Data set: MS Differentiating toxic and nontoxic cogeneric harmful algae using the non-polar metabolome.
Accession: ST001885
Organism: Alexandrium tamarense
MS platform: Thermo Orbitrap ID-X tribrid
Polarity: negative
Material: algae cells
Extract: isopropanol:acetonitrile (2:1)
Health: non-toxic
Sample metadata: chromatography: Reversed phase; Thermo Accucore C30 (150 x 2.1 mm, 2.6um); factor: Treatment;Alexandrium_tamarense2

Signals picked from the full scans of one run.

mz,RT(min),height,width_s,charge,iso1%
639.447,2.92,2.6e6,3,1,31
761.452,2.92,2.1e6,4,1,45
979.564,2.93,1.2e7,4,1,54
711.423,2.93,6.8e5,4,1,40
864.563,2.94,1.7e6,3,1,50
158.975,2.94,1.1e6,6,-,-
898.627,2.94,9.5e5,4,1,49
823.569,2.95,9.8e5,4,1,49
664.479,2.95,7.4e5,4,1,45
413.375,2.96,2.6e6,3,1,26
815.495,2.97,1.7e7,3,1,49
789.495,2.97,8.4e6,6,1,57
465.432,2.97,1.3e6,3,1,25
883.483,2.97,9.6e5,3,1,44
907.483,2.98,1.9e6,4,1,48
668.511,2.98,7.7e5,4,1,38
495.443,2.99,8.7e5,4,1,37
953.473,2.99,8.7e5,3,1,63
696.506,3.00,7.0e5,4,1,45
839.495,3.01,1.2e8,3,1,52
1029.580,3.01,7.2e6,4,1,63
773.500,3.01,1.7e6,8,1,41
1633.992,3.01,1.6e6,3,1,103
829.468,3.01,1.1e6,4,1,54
564.344,3.01,1.0e6,4,1,36
937.514,3.02,2.0e7,4,1,58
837.483,3.02,1.9e7,4,1,53
741.495,3.02,7.0e5,6,1,51
689.463,3.03,3.6e6,7,1,41
737.452,3.04,1.5e6,4,1,43
976.616,3.05,5.3e6,4,1,59
1005.580,3.06,2.9e6,4,1,53
931.689,3.06,9.2e5,4,1,68
890.579,3.07,6.4e6,3,1,57
1093.617,3.07,6.9e5,3,1,66
746.543,3.09,6.3e6,4,1,41
158.975,3.09,1.2e6,3,-,-
765.471,3.09,1.2e6,3,1,48
816.481,3.09,6.7e5,3,1,45
383.189,3.10,1.2e6,3,1,10
955.489,3.11,4.1e6,4,1,62
831.483,3.11,1.8e6,4,1,54
858.501,3.11,8.7e5,3,1,59
682.526,3.11,8.5e5,4,1,44
669.404,3.11,7.8e5,3,1,33
841.511,3.12,1.4e8,4,1,54
909.499,3.12,7.0e6,3,1,49
1638.025,3.12,2.8e6,3,1,104
790.548,3.12,9.4e5,4,1,62
876.585,3.13,3.9e6,4,1,46
853.511,3.14,1.0e6,4,1,63
866.579,3.15,1.1e6,4,1,48
593.406,3.15,9.5e5,4,1,39
939.530,3.15,7.3e5,4,1,64
1559.981,3.15,1.4e6,3,1,96
813.483,3.15,8.5e5,4,1,49
865.511,3.16,3.6e6,4,1,58
615.463,3.16,7.4e5,4,1,39
763.467,3.17,8.1e7,4,1,44
741.495,3.17,1.1e6,6,1,55
1527.943,3.17,9.4e5,3,1,82
665.463,3.18,1.4e6,4,1,43
666.495,3.19,1.7e6,4,1,34
711.505,3.19,1.0e6,6,1,42
1535.981,3.19,7.8e5,3,1,90
839.564,3.19,6.8e5,7,1,63
817.511,3.20,3.1e7,3,1,51
1043.601,3.22,7.6e6,4,1,54
916.594,3.24,6.1e7,4,1,64
1788.192,3.24,1.4e6,3,1,113
1688.162,3.27,9.1e5,3,1,110
816.563,3.29,5.8e7,4,1,54
1588.129,3.29,1.4e6,3,1,107
867.526,3.30,1.4e7,4,1,54
743.511,3.30,1.0e6,4,1,54
716.532,3.30,7.8e5,4,1,42
651.426,3.31,8.3e5,3,1,45
650.500,3.31,6.8e5,4,1,57
680.511,3.33,3.2e6,4,1,41
695.433,3.33,1.4e6,4,1,48
789.495,3.34,1.3e6,4,1,60
985.519,3.34,7.2e5,5,1,74
667.479,3.35,5.2e6,6,1,43
843.526,3.35,3.9e6,4,1,56
717.471,3.35,3.7e6,4,1,34
767.495,3.35,1.4e6,4,1,43
646.490,3.35,9.3e5,4,1,40
821.553,3.35,6.7e5,4,1,51
643.479,3.38,6.9e5,6,1,49
588.430,3.39,8.7e6,4,1,34
787.500,3.39,6.6e6,4,1,50
691.479,3.39,1.1e6,9,1,42
918.610,3.39,9.1e5,4,1,67
693.494,3.39,7.2e5,4,1,47
441.406,3.40,1.9e7,4,1,28
837.814,3.40,2.9e6,4,1,57
863.564,3.40,2.1e6,4,1,48
431.378,3.40,1.3e6,4,1,29
555.383,3.40,9.7e5,4,1,27
881.548,3.41,8.9e6,4,1,47
158.975,3.41,2.3e6,4,-,-
834.595,3.41,1.5e6,4,1,52
651.484,3.41,9.9e5,4,1,38
861.585,3.41,8.7e5,4,1,51
689.463,3.42,7.9e5,4,1,43
614.445,3.43,8.7e6,4,1,38
1283.702,3.43,9.9e5,4,1,64
865.514,3.45,2.2e7,4,1,55
507.479,3.45,1.3e6,3,1,28
537.490,3.45,7.1e5,3,1,36
893.542,3.46,3.2e6,4,1,57
851.564,3.46,1.9e6,4,1,56
1015.529,3.46,7.8e5,4,1,75
835.569,3.47,2.1e6,7,1,53
765.483,3.49,2.2e8,4,1,43
717.495,3.49,4.9e6,7,1,45
1531.974,3.49,4.5e6,4,1,79
768.481,3.49,3.7e6,4,1,19
769.484,3.49,7.9e5,6,1,16
197.808,3.50,4.2e6,2,-,-
195.811,3.50,3.1e6,3,-,-
199.805,3.50,1.9e6,2,-,-
743.511,3.52,2.3e6,4,-,-
833.471,3.52,8.9e5,7,1,46
646.490,3.53,6.4e6,4,1,35
874.605,3.53,1.7e6,3,1,63
819.527,3.53,1.6e6,3,1,56
833.554,3.53,1.5e6,7,1,50
791.498,3.54,7.7e6,4,1,49
666.495,3.54,3.5e6,4,1,36
830.579,3.54,2.3e6,4,1,55
957.580,3.54,8.6e5,4,1,65
1121.649,3.56,2.9e6,4,1,62
904.615,3.58,2.4e7,4,1,60
774.574,3.59,2.0e7,4,1,50
951.235,3.59,7.0e5,4,1,70
805.558,3.60,2.8e6,6,1,49
743.487,3.60,1.1e6,6,1,44
818.579,3.62,4.4e6,4,1,53
731.487,3.62,7.1e5,6,1,48
881.519,3.63,3.9e6,5,1,57
769.511,3.63,6.5e6,4,1,46
701.500,3.64,9.0e5,15,1,50
865.579,3.65,1.2e7,6,1,52
491.342,3.66,9.3e6,4,1,20
983.503,3.66,7.5e6,4,1,75
796.558,3.66,6.2e6,4,1,48
602.446,3.66,5.0e6,4,1,38
537.348,3.66,1.0e6,4,1,23
492.342,3.66,8.5e5,4,1,23
793.558,3.67,8.4e6,4,1,49
723.465,3.67,2.1e6,3,1,55
744.514,3.67,1.1e6,6,1,22
867.530,3.68,7.3e5,5,1,52
931.523,3.69,2.2e6,4,1,59
703.458,3.69,2.2e6,4,1,49
794.579,3.69,1.7e6,4,1,45
983.595,3.69,1.1e6,4,1,46
958.612,3.69,1.1e6,6,1,44
628.461,3.70,1.8e6,4,1,39
747.465,3.70,1.7e6,5,1,49
158.975,3.70,1.5e6,7,-,-
817.436,3.70,9.1e5,4,1,53
642.477,3.72,1.5e6,5,1,41
1013.514,3.73,3.5e6,4,1,77
819.526,3.73,9.7e5,3,1,74
1171.664,3.74,5.8e6,4,1,67
793.503,3.75,1.4e6,5,1,41
819.574,3.75,8.9e5,4,1,57
794.506,3.75,7.0e5,4,1,24
744.491,3.75,2.7e6,4,1,43
1071.633,3.75,2.3e6,4,1,57
967.508,3.75,1.2e6,4,1,73
793.511,3.75,1.2e6,5,1,49
635.453,3.76,7.3e5,3,1,44
680.511,3.77,3.0e6,3,1,41
959.595,3.77,2.9e6,4,1,59
699.465,3.77,2.0e6,2,1,48
655.458,3.78,7.3e5,2,1,42
1097.649,3.79,1.8e6,4,1,57
912.582,3.80,6.8e5,10,1,57
834.567,3.83,7.5e5,7,1,51
844.595,3.84,1.4e8,7,1,55
1644.193,3.84,7.4e6,5,1,104
719.495,3.85,1.7e6,6,1,46
668.493,3.85,1.0e6,7,1,47
719.487,3.86,2.4e6,6,1,33
720.490,3.86,9.8e5,3,1,20
744.563,3.88,2.5e6,5,1,43
1505.071,3.88,9.4e5,4,1,122
807.574,3.90,1.3e7,5,1,51
688.516,3.90,1.1e6,3,1,48
870.610,3.90,8.3e5,5,1,51
983.503,3.91,4.7e6,3,1,73
705.474,3.91,2.6e6,3,1,50
749.480,3.91,2.4e6,3,1,51
743.487,3.92,9.6e6,4,1,42
632.489,3.93,5.9e6,3,1,41
671.510,3.93,8.7e5,6,1,41
795.527,3.94,2.0e6,4,1,46
746.498,3.94,1.3e6,4,1,39
1013.514,3.94,1.2e6,6,1,83
616.461,3.95,1.4e7,5,1,36
815.531,3.96,2.9e7,4,1,53
883.519,3.96,7.0e5,5,1,52
1009.611,3.97,1.7e6,4,1,64
642.477,3.98,6.3e6,5,1,42
796.558,3.99,4.3e6,4,1,48
967.508,3.99,2.9e6,4,1,78
583.414,3.99,6.7e5,4,-,-
469.438,4.00,3.1e7,4,1,32
893.877,4.00,5.9e6,3,1,68
821.542,4.00,2.6e6,4,1,51
158.975,4.00,1.1e6,4,-,-
630.477,4.01,7.3e6,4,1,37
985.519,4.01,2.0e6,4,1,72
717.495,4.01,1.5e6,4,1,46
841.547,4.01,1.4e6,4,1,50
909.580,4.01,8.3e5,4,1,43
459.409,4.01,7.6e5,4,1,36
649.449,4.02,1.8e6,4,1,46
844.594,4.03,8.4e6,9,-,-
846.610,4.03,3.0e6,4,1,56
771.527,4.03,1.7e6,4,1,40
816.576,4.03,8.6e5,3,1,41
656.493,4.04,9.5e6,3,1,38
821.590,4.04,4.3e6,4,1,51
1025.254,4.04,1.0e6,4,1,84
935.595,4.06,3.3e6,4,1,56
861.502,4.08,1.0e6,7,1,45
793.514,4.09,1.2e8,6,1,47
1588.037,4.09,2.1e6,4,1,85
701.500,4.10,1.5e6,4,1,46
955.508,4.10,1.2e6,4,1,75
846.601,4.10,1.2e6,8,1,18
682.508,4.11,1.2e6,4,1,47
731.489,4.12,4.0e6,3,1,46
775.497,4.13,2.9e6,4,1,48
819.530,4.15,1.3e7,4,1,49
632.489,4.15,4.3e6,4,1,40
822.537,4.16,2.0e7,4,1,50
802.605,4.21,6.5e6,4,1,48
932.647,4.21,1.0e6,4,1,59
745.503,4.22,2.4e6,4,1,41
810.574,4.22,1.3e6,4,1,48
469.438,4.22,9.9e5,6,1,33
690.531,4.23,2.7e6,4,1,44
701.480,4.23,1.4e6,4,1,38
688.477,4.23,1.2e6,4,1,37
620.489,4.24,1.0e7,4,1,42
574.484,4.24,1.2e6,4,1,42
675.465,4.25,1.3e6,6,1,43
832.616,4.26,9.0e5,4,1,46
707.489,4.27,7.9e6,3,1,49
865.530,4.27,1.8e6,3,1,48
1369.981,4.27,1.2e6,3,1,93
797.542,4.28,2.4e7,4,1,51
751.496,4.28,7.3e6,6,1,50
750.500,4.28,1.7e6,6,-,-
630.477,4.28,1.3e6,4,1,33
589.450,4.29,1.8e6,4,1,34
997.647,4.30,3.6e6,4,1,62
854.564,4.30,3.2e6,4,1,46
688.492,4.31,8.5e5,4,1,39
670.508,4.33,5.2e7,5,1,42
738.496,4.34,1.1e6,4,1,37
646.505,4.35,2.4e6,5,1,40
1383.016,4.35,7.6e5,3,1,92
871.482,4.37,1.0e6,4,1,58
757.505,4.38,2.4e7,4,1,54
801.512,4.38,8.7e6,5,1,54
1470.012,4.38,3.2e6,4,1,105
800.516,4.38,2.0e6,5,-,-
747.476,4.38,9.6e5,5,-,-
158.975,4.38,8.5e5,4,-,-
696.524,4.39,4.8e6,4,1,40
743.532,4.39,9.4e5,6,1,43
553.494,4.40,9.7e5,4,1,34
740.547,4.40,9.1e5,4,1,50
702.492,4.42,7.7e6,8,1,46
651.464,4.42,3.6e6,4,1,37
650.468,4.42,9.0e5,4,-,-
660.501,4.42,8.4e5,6,1,44
634.505,4.43,1.5e8,4,1,43
588.499,4.43,1.4e7,8,1,38
1224.013,4.44,1.9e6,3,1,93
640.515,4.45,1.4e6,6,1,34
986.522,4.45,1.3e6,7,1,36
748.482,4.46,6.9e6,6,1,51
847.558,4.46,5.3e6,6,1,53
624.476,4.48,2.8e7,3,1,41
651.495,4.48,5.5e6,3,1,35
985.519,4.48,1.7e6,8,-,-
1363.041,4.48,1.5e6,3,1,86
588.492,4.48,9.2e5,7,-,-
1337.026,4.48,6.8e5,4,1,77
773.534,4.49,1.3e7,4,1,45
747.518,4.49,5.3e6,5,1,42
439.252,4.49,1.6e6,3,1,18
798.537,4.49,1.1e6,4,1,42
873.574,4.50,1.7e6,4,1,50
703.563,4.50,9.1e5,4,1,39
158.975,4.51,1.5e6,5,-,-
647.444,4.51,8.5e5,3,1,43
586.505,4.51,8.2e5,4,1,45
657.473,4.53,4.7e6,5,1,44
704.547,4.54,7.9e5,5,1,49
872.626,4.55,1.1e7,5,1,57
747.526,4.55,2.8e6,5,1,42
772.594,4.56,1.2e7,5,1,48
700.484,4.56,1.4e6,6,-,-
1099.273,4.56,1.2e6,4,1,81
675.465,4.56,8.4e5,6,1,45
701.480,4.57,5.9e6,6,1,45
844.595,4.58,9.9e5,2,1,60
773.542,4.60,2.4e7,4,1,46
622.505,4.60,3.1e6,4,1,42
841.530,4.61,1.6e6,4,1,44
763.514,4.61,7.9e5,4,1,51
1110.645,4.62,2.7e6,5,1,69
833.579,4.65,2.0e6,5,1,55
824.553,4.65,7.2e5,4,1,50
803.528,4.66,8.8e5,4,1,54
703.496,4.66,7.6e5,3,1,43
666.531,4.69,2.4e6,5,1,43
648.520,4.70,5.2e7,4,1,42
716.508,4.70,4.8e6,5,1,45
762.498,4.70,4.8e6,4,1,48
1052.639,4.70,4.5e6,6,1,65
665.511,4.70,1.4e6,4,1,41
1252.044,4.70,6.7e5,3,1,102
638.492,4.71,7.3e6,4,1,40
602.515,4.71,4.2e6,4,1,45
601.449,4.72,4.4e6,4,1,34
600.453,4.72,1.0e6,4,1,22
692.547,4.73,9.2e5,5,1,56
761.534,4.75,4.5e6,5,1,47
658.508,4.75,1.0e6,5,1,47
611.446,4.76,7.9e5,6,1,35
487.441,4.77,8.8e5,6,-,-
497.470,4.78,3.7e7,5,1,33
949.940,4.78,4.8e6,4,1,61
924.657,4.78,7.2e5,6,1,64
699.476,4.78,7.0e5,6,1,54
787.549,4.79,7.7e6,5,1,47
799.558,4.79,3.0e6,4,1,47
709.505,4.79,1.7e6,5,1,49
1161.976,4.79,9.0e5,4,1,77
753.512,4.80,2.6e6,6,1,46
676.484,4.80,9.2e5,6,-,-
677.480,4.81,4.1e6,6,1,43
636.521,4.83,7.6e5,5,1,47
843.527,4.83,6.7e5,4,1,63
523.486,4.84,9.4e6,4,1,36
821.546,4.84,2.1e6,4,1,46
566.478,4.84,1.7e6,4,1,39
703.496,4.85,4.2e6,5,1,3
704.499,4.86,2.0e6,5,1,19
702.500,4.86,9.9e5,5,-,-
591.572,4.86,7.5e5,4,1,36
835.594,4.88,7.0e6,4,1,51
903.582,4.88,8.4e5,4,1,60
158.975,4.93,2.8e6,7,1,3
776.545,4.94,1.6e6,5,1,45
761.534,4.96,2.9e6,4,1,47
653.480,4.96,2.7e6,5,1,40
652.484,4.96,6.7e5,5,-,-
802.560,4.99,2.1e6,6,1,39
787.549,5.00,1.2e7,6,1,49
855.537,5.00,7.5e5,6,1,52
523.486,5.01,1.1e6,6,1,34
580.494,5.01,9.2e5,5,1,36
753.512,5.04,8.7e5,5,1,58
727.496,5.04,7.6e5,6,1,45
617.482,5.06,1.9e6,5,1,37
703.496,5.08,4.5e6,6,1,43
702.500,5.08,1.1e6,6,-,-
1005.683,5.10,7.0e5,4,1,67
649.454,5.12,1.2e6,5,1,31
1173.292,5.12,8.5e5,5,1,100
729.512,5.14,1.0e6,5,1,47
1012.710,5.18,2.3e6,4,1,67
660.488,5.18,7.5e5,6,1,42
691.563,5.18,1.5e6,5,1,41
717.579,5.23,1.2e7,4,1,47
642.531,5.23,9.6e5,4,1,33
581.526,5.24,5.7e6,4,1,38
678.500,5.24,2.3e6,5,-,-
775.550,5.24,1.6e6,4,1,47
665.500,5.24,7.6e5,4,1,44
1253.974,5.24,6.9e5,5,1,97
679.496,5.25,9.3e6,5,1,42
635.489,5.25,1.5e6,4,1,42
950.673,5.25,1.5e6,5,1,63
1066.655,5.25,7.3e5,4,1,72
668.547,5.27,1.4e7,4,1,41
826.569,5.28,1.4e6,4,1,52
747.484,5.28,7.8e5,7,1,53
790.561,5.29,2.9e6,6,1,51
953.528,5.30,1.5e8,6,1,72
